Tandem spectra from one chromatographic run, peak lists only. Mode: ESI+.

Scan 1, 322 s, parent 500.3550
[143.109, 10]
[170.113, 17]
[180.172, 12]
[194.128, 11]
[196.134, 17]
[227.134, 10]
[261.122, 37]
[277.221, 16]
[290.203, 10]
[293.185, 10]
[308.217, 11]
[314.234, 17]
[326.233, 14]
[337.102, 52]
[338.109, 15]
[398.227, 11]
[442.218, 11]
[497.391, 12]
[498.298, 19]
[498.333, 26]
[498.402, 12]
[500.356, 100]

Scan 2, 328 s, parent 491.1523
[105.034, 56]
[149.057, 63]
[150.061, 6]
[160.987, 17]
[164.981, 6]
[178.999, 13]
[184.067, 7]
[197.011, 12]
[215.020, 15]
[249.042, 11]
[267.055, 21]
[285.061, 15]
[319.044, 5]
[333.154, 6]
[334.090, 100]
[335.087, 14]
[335.175, 8]
[345.060, 6]
[371.073, 18]
[389.084, 26]
[475.104, 54]
[476.104, 20]

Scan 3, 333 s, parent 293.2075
[107.078, 3]
[107.093, 3]
[111.075, 2]
[133.090, 2]
[137.117, 2]
[159.116, 3]
[161.129, 2]
[171.118, 2]
[191.186, 2]
[223.133, 2]
[235.176, 2]
[235.203, 5]
[248.185, 2]
[253.221, 2]
[259.205, 2]
[275.143, 2]
[275.200, 7]
[276.233, 4]
[277.192, 4]
[277.218, 4]
[291.195, 5]
[293.208, 100]

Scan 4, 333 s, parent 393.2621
[100.072, 4]
[131.103, 3]
[135.118, 4]
[150.058, 3]
[152.114, 3]
[165.136, 4]
[167.109, 3]
[177.153, 3]
[205.129, 3]
[208.132, 3]
[223.104, 3]
[231.051, 3]
[277.214, 3]
[279.163, 4]
[280.155, 3]
[311.192, 3]
[317.200, 3]
[318.287, 3]
[375.286, 4]
[377.196, 3]
[389.239, 4]
[393.262, 100]

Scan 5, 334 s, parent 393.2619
[100.079, 10]
[101.049, 5]
[151.059, 5]
[163.202, 6]
[165.042, 6]
[186.193, 4]
[189.116, 4]
[197.072, 5]
[208.138, 5]
[209.189, 4]
[257.223, 4]
[280.231, 4]
[294.206, 5]
[295.236, 5]
[295.273, 4]
[309.173, 7]
[353.109, 5]
[373.233, 4]
[376.255, 5]
[378.247, 4]
[391.336, 4]
[393.258, 100]

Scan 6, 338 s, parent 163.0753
[105.038, 100]
[106.068, 19]
[121.094, 19]

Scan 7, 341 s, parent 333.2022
[99.076, 1]
[105.027, 3]
[147.960, 1]
[149.059, 32]
[150.061, 3]
[168.163, 1]
[172.130, 1]
[195.099, 1]
[206.198, 1]
[215.052, 2]
[227.050, 2]
[247.077, 1]
[250.121, 2]
[267.115, 1]
[286.065, 1]
[294.188, 2]
[297.222, 2]
[311.186, 1]
[315.123, 4]
[331.180, 2]
[331.210, 3]
[333.201, 100]

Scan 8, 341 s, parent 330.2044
[105.031, 6]
[111.068, 4]
[113.100, 4]
[119.045, 4]
[121.031, 4]
[149.024, 8]
[149.061, 100]
[153.092, 4]
[156.149, 6]
[163.076, 41]
[164.048, 5]
[164.079, 5]
[173.122, 3]
[179.145, 4]
[194.096, 5]
[211.134, 5]
[216.070, 4]
[251.173, 4]
[275.192, 4]
[292.158, 5]
[293.204, 8]
[328.258, 4]

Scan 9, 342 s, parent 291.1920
[101.022, 1]
[105.031, 1]
[109.101, 1]
[129.071, 1]
[149.138, 1]
[151.108, 1]
[155.085, 1]
[163.111, 1]
[164.109, 1]
[182.158, 1]
[221.139, 1]
[243.091, 1]
[247.091, 1]
[247.165, 1]
[247.203, 1]
[249.123, 1]
[261.222, 1]
[262.161, 1]
[270.698, 1]
[275.205, 2]
[286.916, 1]
[291.192, 100]

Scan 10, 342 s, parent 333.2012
[105.028, 10]
[141.123, 6]
[145.088, 6]
[149.060, 92]
[150.067, 8]
[151.061, 5]
[164.086, 5]
[173.113, 8]
[198.142, 5]
[229.066, 6]
[251.091, 5]
[262.229, 7]
[279.226, 8]
[287.141, 4]
[291.165, 4]
[292.194, 7]
[296.095, 4]
[313.214, 6]
[316.131, 6]
[317.211, 9]
[331.193, 17]
[333.200, 100]

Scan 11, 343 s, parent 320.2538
[111.124, 5]
[120.083, 5]
[137.124, 4]
[149.061, 4]
[164.073, 6]
[166.087, 5]
[173.138, 5]
[175.027, 5]
[176.959, 4]
[197.126, 5]
[215.019, 5]
[221.063, 6]
[245.092, 5]
[247.087, 6]
[248.093, 4]
[274.222, 4]
[276.201, 6]
[276.237, 4]
[303.206, 8]
[304.226, 4]
[318.211, 5]
[320.257, 100]

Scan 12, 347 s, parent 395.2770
[91.046, 5]
[135.083, 4]
[141.019, 6]
[171.044, 5]
[183.112, 6]
[187.041, 5]
[194.096, 7]
[231.030, 4]
[231.058, 7]
[238.106, 5]
[244.169, 6]
[245.073, 14]
[254.143, 5]
[285.054, 4]
[303.226, 20]
[304.219, 7]
[375.190, 4]
[378.265, 5]
[379.310, 4]
[393.209, 6]
[393.270, 5]
[395.275, 100]

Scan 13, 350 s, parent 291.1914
[97.054, 12]
[99.047, 8]
[113.097, 12]
[121.097, 8]
[127.113, 9]
[133.090, 6]
[165.094, 6]
[167.140, 8]
[171.108, 9]
[173.093, 6]
[179.135, 9]
[187.114, 9]
[219.140, 9]
[237.184, 7]
[247.165, 6]
[247.190, 7]
[265.229, 7]
[274.106, 9]
[275.199, 26]
[289.132, 8]
[289.153, 10]
[291.189, 100]

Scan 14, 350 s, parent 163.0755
[105.009, 10]
[105.035, 100]
[106.042, 8]
[121.106, 11]
[163.072, 92]

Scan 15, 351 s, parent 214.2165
[107.074, 4]
[198.101, 1]
[214.218, 100]

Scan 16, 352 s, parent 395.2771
[101.064, 6]
[107.057, 6]
[173.120, 5]
[177.122, 6]
[179.112, 5]
[197.122, 9]
[245.088, 5]
[279.228, 6]
[281.239, 6]
[293.207, 6]
[296.216, 5]
[306.149, 5]
[327.210, 6]
[343.161, 6]
[359.313, 5]
[362.303, 5]
[377.217, 7]
[377.290, 7]
[383.172, 6]
[393.260, 20]
[393.300, 7]
[395.276, 100]

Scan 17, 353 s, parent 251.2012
[82.076, 13]
[95.090, 20]
[107.089, 20]
[109.103, 18]
[111.120, 16]
[121.104, 11]
[122.106, 12]
[125.094, 28]
[141.079, 8]
[142.085, 9]
[151.113, 13]
[155.113, 24]
[161.102, 16]
[174.143, 15]
[177.019, 12]
[179.141, 12]
[194.106, 13]
[210.153, 9]
[217.189, 10]
[233.193, 12]
[235.126, 10]
[251.204, 100]

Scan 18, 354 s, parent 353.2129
[81.069, 24]
[99.071, 22]
[139.116, 25]
[169.114, 27]
[175.148, 23]
[179.183, 48]
[181.084, 29]
[207.129, 26]
[219.164, 27]
[233.079, 31]
[245.226, 30]
[246.237, 39]
[261.226, 43]
[263.238, 30]
[265.148, 38]
[305.219, 30]
[305.249, 100]
[336.284, 29]
[351.155, 37]
[351.200, 60]
[351.228, 51]
[351.252, 63]

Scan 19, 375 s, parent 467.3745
[95.084, 49]
[97.098, 19]
[125.137, 17]
[167.142, 25]
[177.112, 20]
[187.134, 100]
[233.231, 21]
[263.235, 91]
[277.224, 18]
[279.229, 27]
[281.246, 31]
[351.274, 19]
[365.310, 21]
[413.336, 32]
[431.348, 46]
[432.350, 22]
[449.357, 86]
[450.345, 32]
[450.378, 38]
[451.350, 18]
[465.348, 38]
[467.381, 41]

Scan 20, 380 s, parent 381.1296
[146.110, 10]
[168.177, 8]
[171.139, 7]
[180.098, 7]
[213.142, 7]
[223.166, 11]
[251.236, 9]
[253.216, 10]
[261.013, 10]
[261.107, 100]
[262.108, 20]
[262.209, 8]
[277.219, 10]
[278.221, 18]
[295.173, 8]
[357.239, 8]
[364.300, 15]
[365.319, 12]
[379.151, 11]
[379.244, 21]
[379.279, 25]
[381.126, 76]

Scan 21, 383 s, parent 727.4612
[133.083, 2]
[171.064, 3]
[227.126, 3]
[319.221, 3]
[391.193, 2]
[428.292, 2]
[429.210, 2]
[430.273, 2]
[431.221, 3]
[431.291, 2]
[432.323, 2]
[433.282, 4]
[434.233, 2]
[434.285, 7]
[434.316, 4]
[463.252, 2]
[641.360, 5]
[642.348, 2]
[724.521, 2]
[724.924, 2]
[725.428, 2]
[727.459, 100]

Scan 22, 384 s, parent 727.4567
[133.087, 8]
[164.057, 7]
[177.114, 7]
[183.140, 7]
[221.112, 5]
[319.218, 13]
[397.249, 5]
[428.301, 10]
[429.288, 6]
[431.234, 5]
[431.277, 14]
[432.270, 7]
[433.246, 9]
[433.287, 9]
[434.248, 7]
[434.299, 9]
[435.281, 9]
[536.357, 6]
[724.427, 6]
[724.527, 6]
[725.453, 10]
[727.455, 100]

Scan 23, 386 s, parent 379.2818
[80.941, 3]
[89.068, 3]
[105.026, 2]
[111.022, 2]
[165.134, 3]
[173.127, 3]
[177.113, 2]
[181.120, 2]
[193.092, 2]
[225.120, 3]
[235.186, 4]
[251.124, 2]
[261.220, 3]
[281.243, 2]
[344.267, 3]
[353.201, 4]
[359.299, 7]
[360.298, 2]
[363.309, 3]
[377.249, 4]
[377.303, 8]
[379.283, 100]

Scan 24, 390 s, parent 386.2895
[84.048, 40]
[102.063, 33]
[122.067, 34]
[128.118, 31]
[130.032, 33]
[130.051, 100]
[133.078, 31]
[148.060, 91]
[149.062, 33]
[155.101, 83]
[201.140, 34]
[209.172, 35]
[211.091, 32]
[283.239, 34]
[296.259, 42]
[301.110, 34]
[303.192, 45]
[340.223, 44]
[368.265, 32]
[369.106, 36]
[369.263, 38]
[371.215, 33]

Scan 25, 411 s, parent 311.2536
[105.066, 3]
[111.116, 4]
[121.110, 3]
[139.138, 4]
[159.120, 3]
[168.025, 5]
[185.039, 3]
[200.195, 3]
[212.142, 3]
[231.070, 3]
[263.194, 4]
[268.259, 3]
[275.177, 3]
[277.211, 5]
[292.217, 3]
[293.081, 3]
[293.209, 14]
[293.238, 3]
[295.246, 3]
[309.217, 5]
[309.237, 4]
[311.253, 100]

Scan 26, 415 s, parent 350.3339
[88.116, 5]
[95.080, 3]
[135.116, 2]
[150.089, 2]
[151.096, 9]
[179.076, 2]
[184.152, 3]
[198.180, 5]
[212.203, 4]
[226.228, 2]
[268.258, 2]
[303.180, 3]
[303.229, 11]
[303.265, 3]
[304.229, 3]
[315.225, 2]
[333.303, 16]
[334.270, 3]
[334.312, 6]
[348.252, 11]
[348.277, 9]
[350.339, 100]

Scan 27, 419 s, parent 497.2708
[124.119, 51]
[168.132, 43]
[170.104, 72]
[171.124, 43]
[177.111, 68]
[189.111, 77]
[207.084, 67]
[207.104, 50]
[217.105, 45]
[229.136, 62]
[261.114, 53]
[290.249, 50]
[299.264, 74]
[303.184, 74]
[414.311, 66]
[478.343, 46]
[479.345, 61]
[479.370, 50]
[480.381, 68]
[494.321, 74]
[495.345, 100]
[495.404, 60]

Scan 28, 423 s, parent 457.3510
[95.084, 3]
[99.074, 3]
[155.105, 4]
[167.109, 4]
[171.114, 3]
[182.091, 4]
[216.114, 4]
[235.232, 4]
[239.132, 4]
[239.169, 3]
[256.262, 3]
[280.233, 3]
[298.229, 7]
[298.278, 10]
[325.143, 3]
[326.247, 3]
[331.187, 3]
[395.270, 3]
[454.295, 3]
[454.338, 3]
[455.344, 8]
[457.346, 100]

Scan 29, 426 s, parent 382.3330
[93.067, 15]
[95.083, 12]
[100.049, 29]
[100.075, 100]
[101.059, 23]
[101.074, 29]
[118.092, 37]
[142.987, 15]
[165.121, 12]
[173.119, 15]
[221.191, 15]
[223.060, 16]
[224.161, 12]
[229.143, 15]
[261.105, 17]
[263.223, 24]
[316.255, 12]
[317.220, 12]
[318.326, 11]
[366.340, 20]
[380.269, 16]
[380.306, 20]

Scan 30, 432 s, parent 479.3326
[123.079, 8]
[167.070, 16]
[182.116, 5]
[183.099, 17]
[197.073, 5]
[207.098, 100]
[208.107, 7]
[214.080, 13]
[221.115, 15]
[237.114, 5]
[277.219, 10]
[295.237, 6]
[309.230, 5]
[319.218, 11]
[320.236, 7]
[325.202, 14]
[335.221, 5]
[337.243, 9]
[476.349, 8]
[477.229, 38]
[477.310, 14]
[479.328, 65]

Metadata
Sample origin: Homo sapiens
Instrument: maXis
Extract: 80% methanol
Material: skin swab
Method: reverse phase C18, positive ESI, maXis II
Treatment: decomposition of donor body outdoors
Clinical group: deceased
Study: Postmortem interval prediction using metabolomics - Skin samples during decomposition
